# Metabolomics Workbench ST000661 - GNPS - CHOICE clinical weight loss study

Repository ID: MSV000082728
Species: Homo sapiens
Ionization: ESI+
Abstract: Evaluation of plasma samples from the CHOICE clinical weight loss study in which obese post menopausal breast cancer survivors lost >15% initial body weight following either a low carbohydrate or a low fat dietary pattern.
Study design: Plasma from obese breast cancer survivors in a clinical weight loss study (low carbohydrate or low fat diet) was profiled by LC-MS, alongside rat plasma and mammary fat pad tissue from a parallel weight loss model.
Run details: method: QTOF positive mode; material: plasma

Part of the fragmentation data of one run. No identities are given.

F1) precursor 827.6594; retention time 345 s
M/Z: 104.1110 122.0156 184.0736 185.0782 185.0945 631.4793 643.4752 644.4634 644.4839 755.4679 767.4916 768.4332 768.4609 768.4966 802.5323 809.5627 824.9268 827.6568
Relative: 2.7 2.2 89.8 5.9 4.5 8.3 13.5 17.4 6.7 23.7 11.0 3.7 20.9 5.5 9.4 18.9 5.7 100.0

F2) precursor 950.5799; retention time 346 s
M/Z: 184.0734 756.5516 950.5815
Relative: 10.8 100.0 17.2

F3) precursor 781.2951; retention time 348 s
M/Z: 86.0990 125.0009 184.0739 185.0771 778.0848 779.0656 779.0978
Relative: 2.4 5.5 100.0 7.1 2.9 2.4 2.2

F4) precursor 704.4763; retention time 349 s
M/Z: 86.0984 125.0003 184.0736 185.0762 686.5653 702.3470
Relative: 2.2 4.6 100.0 18.6 3.5 2.8

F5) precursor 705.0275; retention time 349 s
M/Z: 86.0983 125.0003 184.0738 185.0763 686.5657
Relative: 2.2 4.5 100.0 18.1 3.0

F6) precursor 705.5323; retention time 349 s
M/Z: 125.0001 184.0735 185.0762 186.0779 687.5689
Relative: 4.3 100.0 33.9 14.1 3.0

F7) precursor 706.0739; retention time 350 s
M/Z: 86.0983 125.0010 184.0734 185.0763 186.0775 687.5670
Relative: 2.4 5.7 100.0 34.7 14.0 3.8

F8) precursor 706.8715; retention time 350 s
M/Z: 125.0000 184.0733 185.0762 186.0774 187.0808 688.5720 704.3446
Relative: 3.1 100.0 40.5 31.5 4.9 3.5 3.1

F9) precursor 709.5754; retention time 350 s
M/Z: 124.9990 184.0726 185.0759 186.0792 187.0833 280.2621 496.5018 502.4949 505.5113 520.5033 526.4973 526.5192 650.5069 650.5446 709.5786
Relative: 0.9 25.2 12.3 7.7 3.7 1.4 0.6 0.6 1.3 0.6 3.4 6.3 24.0 2.9 100.0

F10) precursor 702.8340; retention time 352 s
M/Z: 184.0736 185.0756 685.5644
Relative: 100.0 2.6 5.8

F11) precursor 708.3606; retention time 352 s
M/Z: 124.9993 184.0731 185.0777 186.0791 706.2908
Relative: 2.4 100.0 17.7 9.9 5.3

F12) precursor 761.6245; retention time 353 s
M/Z: 184.0730 185.0740 186.0722 444.2250 703.5779 703.6210 744.5429 761.6323
Relative: 100.0 3.8 3.3 3.1 55.2 2.4 6.5 21.0

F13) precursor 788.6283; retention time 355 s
M/Z: 86.1009 125.0007 184.0739 361.2738 478.3270 500.3151 502.3255 577.5142 599.5005 605.5139 647.5031 648.4133 729.4686 729.5041 776.5962 782.5659 786.0980 788.6266
Relative: 1.9 2.7 71.3 2.4 4.4 4.3 2.7 2.0 5.1 3.4 82.6 2.1 1.8 5.5 1.8 13.3 3.0 100.0

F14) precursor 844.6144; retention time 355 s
M/Z: 162.9579 184.0724 185.0773 252.2737 264.2704 408.2062 502.4922 504.5148 520.5098 661.4576 757.5422 757.5692 785.4504 786.5562 786.5827 808.5892 826.5367 844.6114
Relative: 0.9 7.8 1.4 0.6 7.6 1.1 3.0 1.5 1.9 3.0 0.7 1.9 12.6 0.9 1.1 0.7 2.0 100.0

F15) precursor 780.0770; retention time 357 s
M/Z: 104.1065 125.0011 146.9776 184.0729 184.0932 185.0762 186.0841 479.3296 504.3260 504.3540 574.4814 595.4649 596.4659 720.4496 720.4791 726.5148 729.5939 778.5338
Relative: 3.9 6.4 5.8 100.0 2.6 17.0 7.8 4.2 4.3 13.9 17.6 4.7 31.4 7.7 15.4 10.3 5.2 10.6

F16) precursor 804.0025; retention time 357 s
M/Z: 146.9798 184.0723 185.0770 186.0783 568.5014 595.4752 603.5281 621.4802 744.4731 744.5332 745.4842 745.5580 751.5703 778.5475 800.9544
Relative: 2.1 58.2 11.8 6.0 8.4 4.3 12.9 4.4 15.5 9.6 12.0 100.0 12.0 2.4 9.9

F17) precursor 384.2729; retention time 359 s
M/Z: 81.0730 86.0984 104.1079 118.9204 136.9290 136.9435 162.9453 180.9571 184.0728 222.0182 240.0263 253.1559 262.2527 264.2674 280.1715 366.2631 375.2694 384.2729
Relative: 1.5 2.5 3.5 6.1 4.0 2.2 31.6 2.1 5.3 10.7 2.7 3.6 10.9 1.9 2.6 2.9 37.6 100.0

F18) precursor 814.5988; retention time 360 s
M/Z: 86.0984 124.9998 184.0738 550.3590 673.5225 754.5316 755.5051 756.5531 811.9764 812.0034
Relative: 4.4 2.7 100.0 2.8 6.3 5.0 3.3 83.6 6.0 4.3

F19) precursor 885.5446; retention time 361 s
M/Z: 184.0728 262.0467 283.0168 631.2899 782.5661 882.8536 885.5384
Relative: 27.9 40.3 6.6 14.8 16.5 5.8 100.0

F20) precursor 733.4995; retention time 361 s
M/Z: 124.9999 184.0734 185.0761 731.2242
Relative: 3.2 100.0 15.0 4.2

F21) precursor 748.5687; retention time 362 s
M/Z: 184.0722 184.0948 607.5102 748.5789
Relative: 17.0 0.8 10.8 100.0

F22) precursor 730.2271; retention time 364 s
M/Z: 86.0982 124.9993 184.0734 185.0771 727.3211
Relative: 3.7 5.2 100.0 5.1 6.7

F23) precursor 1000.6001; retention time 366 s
M/Z: 184.0725 806.5659 1000.5942
Relative: 12.0 100.0 16.0

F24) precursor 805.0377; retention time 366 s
M/Z: 184.0753 185.0741 493.8128 621.4794 745.4890 805.0438
Relative: 100.0 10.1 2.5 2.9 15.7 26.0

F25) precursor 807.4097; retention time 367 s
M/Z: 125.0004 184.0739 185.0765 805.0008
Relative: 5.0 100.0 12.8 5.5

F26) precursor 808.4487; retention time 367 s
M/Z: 125.0009 184.0742 185.0769 186.0783 806.0215
Relative: 4.6 100.0 21.8 6.9 3.3

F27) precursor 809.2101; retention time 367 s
M/Z: 86.0991 125.0004 184.0740 185.0770 186.0779 806.0100
Relative: 2.5 5.4 100.0 21.5 7.9 3.1

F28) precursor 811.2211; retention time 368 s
M/Z: 86.0969 98.9893 124.9962 184.0731 185.0759 186.0806 188.0864 804.5524
Relative: 2.9 2.4 6.2 100.0 30.1 23.0 3.6 9.0

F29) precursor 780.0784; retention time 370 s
M/Z: 184.0751 185.0775 186.0828 758.5627 759.5732 760.5681
Relative: 77.9 29.0 2.7 79.6 100.0 48.2

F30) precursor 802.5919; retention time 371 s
M/Z: 86.1010 98.9881 125.0006 166.0620 184.0741 478.3341 479.3394 496.3313 496.3533 526.3280 527.3345 782.5670 800.0966 802.5917
Relative: 2.0 1.2 10.4 2.6 51.9 3.3 1.0 1.4 1.1 2.9 1.4 40.5 1.2 100.0

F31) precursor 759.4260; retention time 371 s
M/Z: 86.0982 125.0005 184.0736 185.0761 757.1617
Relative: 2.1 5.5 100.0 20.9 6.5

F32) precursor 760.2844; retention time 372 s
M/Z: 86.0985 125.0002 184.0732 185.0760 757.1735
Relative: 3.1 6.5 100.0 18.4 2.0

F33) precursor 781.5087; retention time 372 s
M/Z: 125.0032 146.9822 184.0733 184.0995 185.0770 186.0772 576.5065 576.5325 597.4991 598.4780 598.4937 598.5102 721.4628 722.4711 722.5035
Relative: 11.2 2.5 100.0 4.6 12.9 2.8 7.4 4.9 5.0 22.4 6.7 5.9 13.8 39.4 15.4

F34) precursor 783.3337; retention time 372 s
M/Z: 86.0977 125.0002 184.0732 185.0758
Relative: 2.4 6.0 100.0 6.1

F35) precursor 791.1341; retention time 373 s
M/Z: 184.0725 503.3412 638.9323 782.5570
Relative: 69.8 20.3 5.7 100.0

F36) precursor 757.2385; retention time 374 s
M/Z: 184.0736
Relative: 100.0

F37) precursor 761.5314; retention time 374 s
M/Z: 125.0001 184.0737 185.0766 186.0783 187.0811 759.1656
Relative: 4.6 100.0 39.3 26.5 3.5 5.1

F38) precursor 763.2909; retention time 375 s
M/Z: 86.0991 184.0732 185.0774 186.0765 187.0815 188.0742 623.5032 760.1649
Relative: 5.0 100.0 42.2 48.4 18.3 9.2 42.2 13.9

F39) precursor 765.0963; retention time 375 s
M/Z: 623.5006 624.5043
Relative: 100.0 11.2

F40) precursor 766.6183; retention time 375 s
M/Z: 184.0730 623.5027 624.5056 625.5083
Relative: 39.0 8.6 15.3 100.0

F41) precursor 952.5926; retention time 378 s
M/Z: 184.0739 758.5673 808.5829 952.5960
Relative: 18.2 100.0 6.5 19.8

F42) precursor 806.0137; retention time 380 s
M/Z: 184.0735 185.0770 747.4796 747.5914 784.5828 785.5840
Relative: 100.0 13.3 42.6 14.2 61.9 55.1

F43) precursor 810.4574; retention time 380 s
M/Z: 125.0004 184.0731 185.0761 186.0759 808.0274
Relative: 5.6 100.0 25.7 6.1 5.5

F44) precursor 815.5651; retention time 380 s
M/Z: 124.9963 184.0752 502.3301 504.3390 526.3304 526.3413 674.4316 756.4984 815.5578
Relative: 2.9 22.9 14.6 29.2 31.3 6.0 37.1 3.6 100.0

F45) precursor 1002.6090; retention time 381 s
M/Z: 184.0728 808.5826 1002.6172
Relative: 14.0 100.0 12.7

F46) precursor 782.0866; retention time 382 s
M/Z: 124.9990 184.0735 185.0788
Relative: 3.4 100.0 6.9

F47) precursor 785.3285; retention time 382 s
M/Z: 86.0980 125.0004 184.0735 185.0757 782.0987 783.1027
Relative: 2.7 5.8 100.0 6.1 3.5 2.3

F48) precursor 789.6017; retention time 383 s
M/Z: 127.0023 184.0723 185.0771 186.0770 187.0839 604.5349 649.5249 785.5773 787.0290 789.6019
Relative: 0.7 20.4 6.8 4.2 1.9 1.6 0.8 1.3 1.3 100.0

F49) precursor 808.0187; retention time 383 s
M/Z: 124.9998 184.0731 185.0753 602.5273 623.4980 624.5041 748.4893 805.0078
Relative: 3.4 100.0 4.2 4.1 4.6 15.2 16.0 4.2

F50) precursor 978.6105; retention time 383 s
M/Z: 184.0730 784.5822 978.6114
Relative: 11.6 100.0 16.8

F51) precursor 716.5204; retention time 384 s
M/Z: 184.0733 575.5025 716.5286
Relative: 10.4 100.0 58.0

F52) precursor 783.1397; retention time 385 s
M/Z: 86.0998 166.0752 184.0730 185.0799 496.3529
Relative: 2.1 2.2 100.0 2.4 4.5

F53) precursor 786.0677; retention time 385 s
M/Z: 86.0985 125.0006 184.0736 185.0762 783.0913
Relative: 2.5 5.6 100.0 20.3 5.0

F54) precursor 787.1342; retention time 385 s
M/Z: 86.0980 125.0000 184.0736 185.0765 186.0773 784.0955 785.5894
Relative: 2.6 4.6 100.0 28.6 11.8 4.7 5.4

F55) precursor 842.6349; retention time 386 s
M/Z: 184.0733 783.4866 784.5831 842.6364
Relative: 19.4 2.0 100.0 18.5

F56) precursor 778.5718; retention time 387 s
M/Z: 124.9972 184.0732 579.5279 635.4916 637.5155 772.5642 778.5658
Relative: 1.0 23.7 14.4 1.1 42.0 2.6 100.0

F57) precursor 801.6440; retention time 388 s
M/Z: 124.9981 184.0722 185.0764 463.3289 660.5060 666.4120 772.6105 801.6410
Relative: 0.9 34.5 1.2 4.6 2.0 1.2 2.6 100.0

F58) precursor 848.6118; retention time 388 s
M/Z: 124.9993 166.0626 184.0728 185.0753 524.3685 789.4879 808.5373 808.5798 848.6052
Relative: 4.3 1.7 45.5 1.1 1.1 2.4 1.1 15.7 100.0

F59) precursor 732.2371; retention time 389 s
M/Z: 86.0993 125.0005 184.0735 185.0767 713.5934
Relative: 2.7 6.4 100.0 3.5 3.9

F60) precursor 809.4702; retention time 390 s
M/Z: 124.9999 184.0733 185.0757 807.0161
Relative: 3.3 100.0 13.5 4.7

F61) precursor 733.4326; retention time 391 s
M/Z: 86.0982 125.0000 184.0740 185.0779 186.0796 714.5940 731.2657
Relative: 2.6 5.5 100.0 28.1 9.4 4.0 5.3

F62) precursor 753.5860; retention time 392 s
M/Z: 146.9835 184.0722 364.2591 385.2781 570.5222 580.5432 612.5442 694.5156 751.1411 751.1952 753.5833
Relative: 0.8 1.0 1.3 2.4 17.5 0.9 0.8 28.2 0.8 1.4 100.0

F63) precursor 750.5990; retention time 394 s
M/Z: 125.0019 184.0731 266.2868 279.2674 364.2604 365.2631 366.2674 385.2732 386.2773 387.2794 440.3106 509.2905 510.2850 601.5204 608.5126 609.5193 732.5234 750.5959
Relative: 4.0 39.5 4.2 3.6 26.1 38.1 24.9 50.1 100.0 73.8 3.5 5.2 5.4 3.9 7.1 56.2 9.2 71.5

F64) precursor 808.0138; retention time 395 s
M/Z: 86.0981 125.0011 184.0731 185.0758 624.4947 748.5029 805.0651
Relative: 2.0 5.0 100.0 6.1 5.0 6.5 2.6

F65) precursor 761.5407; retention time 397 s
M/Z: 86.0987 125.0007 184.0739 185.0763 759.1712
Relative: 2.6 6.8 100.0 27.1 8.5

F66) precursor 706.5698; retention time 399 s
M/Z: 125.0043 184.0726 577.4934 577.5328 706.5737
Relative: 3.6 45.0 3.6 10.8 100.0

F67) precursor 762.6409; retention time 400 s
M/Z: 86.0983 124.9999 184.0734 185.0760 186.0774 760.1688
Relative: 2.1 5.4 100.0 43.7 19.3 8.6

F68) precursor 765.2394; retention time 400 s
M/Z: 124.9997 184.0733 185.0760 186.0768 478.3151 579.5103 579.5367 580.5398 580.5629 761.5722 762.5888 763.5783
Relative: 9.7 100.0 45.4 34.2 2.9 2.1 23.8 2.6 3.2 2.4 47.0 4.8

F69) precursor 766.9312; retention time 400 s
M/Z: 125.0003 184.0723 185.0762 186.0757 187.0767 478.3259 480.3430 577.5022 577.5277 580.5283 581.5237 581.5436 583.5229 625.5172 707.5056 764.1956
Relative: 5.3 100.0 4.3 5.9 4.5 3.0 4.7 3.0 5.7 3.7 3.7 15.4 9.2 68.2 14.1 3.4

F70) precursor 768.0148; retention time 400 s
M/Z: 86.0989 159.1151 184.0734 185.0724 186.0761 626.5167 626.5361
Relative: 3.5 2.4 100.0 19.0 5.1 93.1 23.4

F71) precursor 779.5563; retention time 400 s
M/Z: 478.2505 478.3203 478.3675 491.3038 504.3369 510.2970 577.5206 596.5289 596.5508 610.5145 651.4494 720.5201 720.5336 739.4567 779.5630
Relative: 4.8 10.8 0.8 0.8 25.0 2.5 4.4 8.7 2.7 3.6 6.5 9.0 3.9 2.0 100.0

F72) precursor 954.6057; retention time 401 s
M/Z: 184.0721 760.5814 954.6080
Relative: 15.1 100.0 16.2

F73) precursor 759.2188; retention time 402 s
M/Z: 125.0010 184.0731 185.0766 337.2746
Relative: 5.6 100.0 12.5 2.1

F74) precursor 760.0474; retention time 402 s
M/Z: 124.9995 184.0733 185.0762 186.0780 758.1451 758.1801
Relative: 4.8 100.0 13.2 3.8 2.0 4.1
